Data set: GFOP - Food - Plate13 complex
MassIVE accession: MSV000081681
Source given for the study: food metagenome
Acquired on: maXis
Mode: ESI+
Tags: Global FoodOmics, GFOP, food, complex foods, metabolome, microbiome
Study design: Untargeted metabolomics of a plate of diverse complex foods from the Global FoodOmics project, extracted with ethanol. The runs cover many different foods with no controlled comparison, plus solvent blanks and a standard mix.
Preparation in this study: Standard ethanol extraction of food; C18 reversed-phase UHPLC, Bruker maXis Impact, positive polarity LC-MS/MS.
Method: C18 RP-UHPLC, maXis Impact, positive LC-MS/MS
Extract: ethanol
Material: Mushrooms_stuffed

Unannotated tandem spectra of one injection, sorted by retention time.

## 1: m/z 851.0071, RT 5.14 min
70.0671 8
86.0991 11
169.1372 49
170.1377 8
183.1529 28
197.1331 15
211.1494 34
231.1739 51
324.2338 19
338.1417 58
339.1470 8
367.2409 8
409.2166 58
410.2192 15
437.2116 100
438.2175 27
441.3180 37
442.3213 9
510.8150 12
518.3257 8
550.2986 48
551.3034 13
607.3216 16
608.3249 8
615.8825 12
616.3848 9
616.8574 8
630.8541 11
631.3551 8
679.3831 10
679.8783 9
683.4144 8
711.4086 11
730.9656 8
735.9236 10
792.9600 8

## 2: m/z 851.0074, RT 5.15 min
70.0681 11
86.0979 20
169.1369 70
183.1528 25
197.1329 17
211.1488 34
231.1758 63
310.2183 7
324.2386 19
338.1436 62
339.1448 13
367.2418 8
409.2175 62
410.2203 17
437.2120 100
438.2158 25
441.3152 41
442.3177 13
461.2778 11
518.3231 8
522.3005 11
550.2969 36
551.2940 10
607.3221 16
608.3224 8
615.8813 9
616.8558 9
630.8536 12
631.3555 9
679.3777 11
683.4143 8
711.4047 10
730.9749 10
735.9254 11
736.4219 9
792.4674 8

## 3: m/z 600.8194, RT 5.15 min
86.0998 5
125.0730 12
132.0844 5
144.0824 5
146.0614 13
159.0938 28
160.0988 5
183.1147 6
188.0739 100
189.0780 9
200.1422 14
201.1273 65
202.1319 11
205.1031 37
206.1050 5
229.1228 35
230.1278 6
244.1156 6
256.1502 25
284.1454 19
313.1394 5
318.1881 6
331.1440 6
341.1685 17
343.1697 42
344.1660 7
383.1779 8
410.1928 16
421.1694 8
428.1998 17
456.2602 5
496.2394 5
513.2945 8
523.2840 7
541.2943 5

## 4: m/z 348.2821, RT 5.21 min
79.0541 3
81.0727 3
93.0710 4
109.1024 19
133.1024 6
137.0976 7
147.1206 3
149.1378 5
151.1162 3
155.1091 15
161.1003 3
173.1222 11
232.1160 93
233.1214 23
247.0936 3
346.1876 100

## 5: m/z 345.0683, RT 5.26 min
137.0279 2
256.0402 5
272.0348 3
273.0427 7
301.0436 3
302.0484 9
329.0365 6
330.0439 100
331.0474 13
332.0493 5
345.0686 61

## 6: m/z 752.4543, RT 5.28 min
70.0669 8
86.0983 41
118.0881 6
120.0834 32
136.0780 20
169.1371 16
181.1025 8
183.1524 16
197.1330 9
211.1497 13
231.1747 75
232.1794 10
233.1697 57
234.1729 13
249.1655 11
258.1146 14
261.1650 100
262.1689 16
277.1577 11
292.1361 23
324.2329 6
374.2530 42
375.2554 8
405.2227 17
421.1786 18
422.1880 8
441.3168 10
509.3217 7
510.8144 6
534.2643 8
537.3127 7
538.3201 6
654.3807 7
665.3828 10
711.4044 11
712.4048 6

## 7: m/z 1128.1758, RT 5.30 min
231.1762 10
233.1694 20
249.1650 9
258.1136 11
261.1647 67
262.1669 11
292.1341 16
324.2347 9
374.2515 52
375.2561 16
405.2229 14
421.1822 18
441.3166 36
442.3206 7
509.3238 10
534.2681 9
537.3188 14
665.3791 23
666.3782 9
681.3387 7
766.4276 8
794.4247 51
795.4286 25
898.5657 8
941.0531 7
990.5420 7
1012.5923 10
1013.0889 11
1013.5964 7
1069.1315 8
1069.6361 7
1070.1393 7
1094.6938 11
1103.6348 11
1104.6387 7
1128.1774 100

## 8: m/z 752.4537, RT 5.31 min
70.0663 8
86.0985 55
118.0886 8
120.0830 33
136.0785 20
169.1360 15
181.0995 7
183.1505 17
197.1340 9
211.1489 15
231.1759 50
232.1769 9
233.1693 71
234.1743 10
249.1649 14
250.1663 7
258.1140 18
261.1649 100
262.1700 16
277.1593 8
292.1362 23
374.2514 37
375.2604 15
376.2588 6
405.1912 6
405.2213 25
406.2274 7
421.1811 20
441.3168 9
509.3238 10
534.2684 9
537.3210 10
647.3586 6
665.3798 7
683.4060 8
711.4139 13

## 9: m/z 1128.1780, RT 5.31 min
136.0780 11
183.1529 9
211.1494 14
233.1696 22
249.1666 9
258.1128 10
261.1659 82
262.1674 11
292.1340 21
324.2335 9
374.2514 53
375.2556 13
405.2262 10
421.1809 20
441.3174 34
442.3198 11
509.3196 11
534.2629 12
537.3100 12
552.2930 10
665.3779 25
666.3824 14
681.3422 10
766.4250 10
794.4256 48
795.4321 25
796.4290 9
990.5477 9
1012.5997 8
1013.0883 14
1013.5917 8
1069.1366 8
1069.6412 9
1094.6968 9
1103.6315 9
1128.1743 100

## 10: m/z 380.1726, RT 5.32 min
79.0559 2
103.0565 13
105.0728 2
107.0520 12
121.0678 2
131.0512 13
132.0594 2
232.1162 82
233.1219 14
234.1240 2
289.1191 3
380.1727 100

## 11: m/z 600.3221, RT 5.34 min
70.0671 4
72.0838 3
120.0834 100
121.0873 8
141.1061 5
149.0622 5
166.0889 18
169.1026 7
199.1105 12
201.1318 3
217.1391 17
219.1505 24
220.1602 4
227.1069 36
228.1071 5
245.1326 14
246.1353 4
247.1508 26
248.1532 3
298.1841 6
313.1611 11
314.1623 4
316.1712 4
318.1845 5
326.1783 24
327.1825 5
374.1774 5
415.2525 6
445.2466 5
471.2394 6
472.2374 5
473.2489 6
542.2845 3
562.3145 4
563.3161 3
570.3079 4

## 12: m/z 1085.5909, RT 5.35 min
120.0831 26
173.1342 12
201.1283 24
212.1406 11
219.1390 24
226.1251 13
278.1584 11
295.1456 13
296.1666 10
323.1789 49
324.1857 11
332.2241 26
360.1968 18
365.1958 10
392.2010 100
393.1980 11
394.2169 10
395.2391 17
410.2099 48
463.2839 12
481.2909 15
491.2682 64
492.2793 21
509.2830 29
526.2876 14
622.3674 29
673.3530 16
709.3995 12
809.3925 11
840.4960 46
841.4991 28
922.4871 11
942.8455 31
943.1791 22
943.5027 13
1073.9128 10
